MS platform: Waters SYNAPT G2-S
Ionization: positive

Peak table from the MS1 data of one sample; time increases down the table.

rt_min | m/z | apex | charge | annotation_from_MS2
3.84 | 271.151 | 4.1e3 | - |
3.84 | 313.161 | 3.6e3 | - |
3.90 | 273.075 | 1.2e5 | - |
3.90 | 153.018 | 8.0e3 | - |
3.90 | 407.131 | 4.2e3 | - |
3.90 | 423.126 | 3.9e3 | 1 |
3.90 | 217.032 | 3.5e3 | - |
4.03 | 180.102 | 8.3e3 | - |
4.03 | 471.181 | 7.4e3 | - |
4.03 | 399.160 | 4.3e3 | - |
4.09 | 197.081 | 3.1e4 | - |
4.09 | 333.129 | 1.2e4 | - |
4.09 | 265.104 | 1.1e4 | 1 |
4.09 | 451.192 | 6.5e3 | - |
4.09 | 364.059 | 6.4e3 | - |
4.17 | 328.211 | 1.3e4 | - |
4.17 | 233.076 | 8.8e3 | - |
4.17 | 409.145 | 5.8e3 | 1 |
4.17 | 397.145 | 5.3e3 | - |
4.17 | 431.130 | 5.0e3 | - |
4.17 | 303.085 | 4.9e3 | - |
4.17 | 139.007 | 3.6e3 | - |
4.23 | 306.135 | 1.7e4 | - |
4.23 | 413.140 | 4.0e3 | - |
4.23 | 167.107 | 3.6e3 | - |
4.31 | 293.146 | 1.5e6 | 1 | C13H22N2NaO4+
4.31 | 369.151 | 1.2e6 | 1 |
4.31 | 271.164 | 5.6e5 | 1 |
4.31 | 731.276 | 1.2e5 | - |
4.31 | 130.050 | 1.0e5 | - |
4.31 | 715.310 | 9.0e4 | 1 |
4.31 | 311.147 | 7.4e4 | 1 |
4.31 | 254.138 | 6.8e4 | - |
4.31 | 147.077 | 5.2e4 | - |
4.31 | 129.066 | 5.1e4 | - |
4.31 | 125.096 | 4.5e4 | - |
4.31 | 203.109 | 2.0e4 | - |
4.31 | 385.121 | 1.9e4 | - |
4.31 | 135.117 | 1.9e4 | 1 |
4.31 | 265.143 | 1.8e4 | - |
4.31 | 193.120 | 1.8e4 | 1 |
4.31 | 101.071 | 1.6e4 | - |
4.31 | 107.086 | 1.5e4 | - |
4.31 | 253.154 | 1.5e4 | - |
4.31 | 153.127 | 1.2e4 | - |
4.31 | 247.132 | 1.1e4 | - |
4.31 | 275.127 | 9.9e3 | - |
4.31 | 283.153 | 8.3e3 | - |
4.31 | 303.170 | 6.8e3 | - |
4.31 | 737.293 | 6.1e3 | - |
4.31 | 226.143 | 5.2e3 | - |
4.31 | 249.148 | 4.4e3 | - |
4.31 | 176.070 | 3.9e3 | - |
4.37 | 429.171 | 1.9e5 | 1 | C18H30NaO10+
4.37 | 315.128 | 1.9e4 | - |
4.37 | 130.066 | 1.9e4 | - |
4.37 | 354.225 | 1.1e4 | - |
4.37 | 253.141 | 9.2e3 | - |
4.37 | 280.086 | 8.8e3 | - |
4.37 | 290.137 | 8.7e3 | - |
4.37 | 267.120 | 8.6e3 | - |
4.37 | 265.121 | 6.2e3 | - |
4.37 | 355.171 | 6.0e3 | - |
4.37 | 149.133 | 5.9e3 | - |
4.37 | 370.080 | 5.6e3 | - |
4.37 | 185.023 | 5.3e3 | - |
4.37 | 223.072 | 5.0e3 | - |
4.37 | 469.201 | 4.4e3 | - |
4.37 | 451.154 | 3.6e3 | - |
4.37 | 449.139 | 3.6e3 | - |
4.43 | 286.200 | 1.0e4 | 1 |
4.43 | 409.181 | 5.2e3 | - |
4.43 | 221.077 | 3.9e3 | - |
4.51 | 269.135 | 3.0e4 | - |
4.51 | 328.211 | 2.4e4 | 1 |
4.51 | 450.174 | 6.0e3 | - |
4.51 | 356.242 | 4.9e3 | - |
4.51 | 147.117 | 4.7e3 | - |
4.51 | 431.121 | 4.0e3 | - |
4.51 | 272.072 | 3.5e3 | - |
4.57 | 303.130 | 2.1e4 | - |
4.57 | 193.062 | 1.8e4 | - |
4.57 | 391.132 | 1.6e4 | 1 |
4.57 | 184.056 | 8.3e3 | - |
4.57 | 400.080 | 7.9e3 | - |
4.65 | 285.184 | 1.4e4 | - | C19H25O2+
4.65 | 235.132 | 4.3e3 | - |
4.70 | 330.226 | 1.2e5 | - |
4.70 | 411.161 | 5.6e3 | 1 |
4.70 | 303.169 | 4.4e3 | - |
4.70 | 291.120 | 3.4e3 | - |
4.84 | 452.189 | 5.5e4 | - |
4.84 | 385.144 | 6.2e3 | - |
4.84 | 121.065 | 6.1e3 | - |
4.90 | 303.085 | 2.7e5 | - |
4.90 | 501.098 | 1.1e5 | 1 |
4.90 | 325.067 | 2.5e4 | - |
4.90 | 532.027 | 9.9e3 | - |
4.90 | 177.054 | 9.2e3 | - |
4.90 | 153.018 | 8.9e3 | - |
4.90 | 517.065 | 8.2e3 | - |
4.90 | 305.090 | 5.7e3 | - |
4.90 | 199.021 | 5.3e3 | - |
4.90 | 523.079 | 4.7e3 | - |
4.90 | 341.033 | 3.9e3 | - |
4.90 | 179.033 | 3.5e3 | - |
4.90 | 203.107 | 3.5e3 | - |
4.98 | 286.200 | 2.2e6 | 1 | C15H28NO4+
4.98 | 227.127 | 7.2e4 | - |
4.98 | 449.176 | 2.1e4 | - |
4.98 | 308.182 | 1.7e4 | 1 |
4.98 | 249.109 | 1.5e4 | 1 |
4.98 | 209.117 | 5.0e3 | - |
4.98 | 151.075 | 4.4e3 | - |
5.04 | 450.174 | 3.3e5 | - | C22H28NO9+
5.04 | 267.119 | 4.3e4 | 1 |
5.04 | 274.143 | 1.2e4 | - |
5.12 | 330.226 | 6.7e4 | - |
5.17 | 429.169 | 5.9e3 | - |
5.17 | 190.933 | 4.2e3 | - |
5.17 | 407.164 | 3.7e3 | - |
5.17 | 195.912 | 3.7e3 | - |
5.25 | 407.129 | 5.3e3 | 1 |
5.31 | 180.102 | 5.9e3 | - |
5.31 | 303.169 | 5.8e3 | - |
5.37 | 463.155 | 2.1e5 | 1 | C21H28NaO10+
5.37 | 151.075 | 4.3e4 | - |
5.37 | 247.132 | 1.5e4 | - |
5.37 | 265.141 | 9.5e3 | - |
5.37 | 485.137 | 6.1e3 | - |
5.37 | 223.094 | 5.1e3 | 1 |
5.37 | 123.081 | 3.7e3 | - |
5.50 | 286.200 | 8.6e4 | 1 |
5.50 | 473.197 | 4.5e3 | - |
5.50 | 227.127 | 3.8e3 | - |
5.58 | 328.210 | 1.8e4 | 1 |
5.58 | 409.144 | 5.5e3 | 1 |
5.64 | 452.190 | 9.2e3 | - |
5.64 | 425.140 | 5.4e3 | 1 |
5.72 | 125.096 | 8.4e3 | - |
5.72 | 429.163 | 7.3e3 | - |
5.72 | 201.130 | 5.6e3 | - |
5.72 | 180.101 | 4.7e3 | - |
5.72 | 303.169 | 4.6e3 | - |
5.72 | 130.050 | 4.1e3 | - |
5.78 | 369.150 | 1.5e4 | - |
5.78 | 411.160 | 1.1e4 | - |
5.84 | 288.216 | 9.8e4 | 1 |
5.84 | 307.114 | 3.1e4 | - |
5.84 | 267.120 | 2.2e4 | - |
5.84 | 365.191 | 7.1e3 | - |
5.84 | 298.200 | 6.3e3 | - |
5.84 | 387.197 | 3.5e3 | - |
5.84 | 237.184 | 3.5e3 | - |
5.92 | 330.226 | 3.3e5 | 1 |
5.92 | 450.173 | 1.2e5 | - | C22H28NO9+
5.92 | 469.202 | 8.9e4 | - |
5.92 | 295.204 | 2.8e4 | - |
5.92 | 566.261 | 2.6e4 | - |
5.92 | 489.245 | 1.5e4 | - |
5.92 | 269.134 | 1.1e4 | - |
5.92 | 356.242 | 9.5e3 | - |
5.92 | 467.186 | 7.5e3 | - |
5.92 | 235.169 | 6.4e3 | - |
5.92 | 411.199 | 4.0e3 | - |
5.98 | 151.075 | 1.3e4 | - |
5.98 | 372.236 | 1.3e4 | 1 |
5.98 | 247.132 | 1.1e4 | - |
5.98 | 472.155 | 6.0e3 | - |
5.98 | 203.106 | 5.7e3 | - |
5.98 | 477.170 | 5.6e3 | - |
5.98 | 499.212 | 4.2e3 | - |
5.98 | 245.117 | 3.8e3 | - |
5.98 | 263.126 | 3.6e3 | - |
5.98 | 435.160 | 3.5e3 | - |
5.98 | 187.111 | 3.5e3 | - |
6.06 | 308.184 | 1.2e5 | - |
6.06 | 273.108 | 1.8e4 | 1 |
6.06 | 332.182 | 1.5e4 | - |
6.06 | 385.145 | 9.8e3 | 1 |
6.06 | 249.111 | 7.3e3 | - |
6.06 | 401.176 | 7.1e3 | - |
6.06 | 501.226 | 6.2e3 | - |
6.12 | 464.189 | 3.4e5 | 1 | C23H30NO9+
6.12 | 347.220 | 1.7e5 | - | C21H31O4+
6.12 | 329.210 | 7.4e4 | - |
6.12 | 145.065 | 2.8e4 | - |
6.12 | 455.186 | 2.7e4 | 1 |
6.12 | 247.093 | 1.8e4 | - |
6.12 | 317.210 | 1.1e4 | - |
6.12 | 455.222 | 9.8e3 | - |
6.12 | 299.199 | 9.0e3 | - |
6.12 | 283.204 | 8.0e3 | - |
6.12 | 131.086 | 7.8e3 | - |
6.12 | 115.055 | 7.7e3 | - |
6.12 | 207.101 | 6.2e3 | - |
6.12 | 269.189 | 5.0e3 | - |
6.12 | 287.200 | 4.9e3 | - |
6.12 | 163.075 | 4.7e3 | - |
6.12 | 471.217 | 4.6e3 | - |
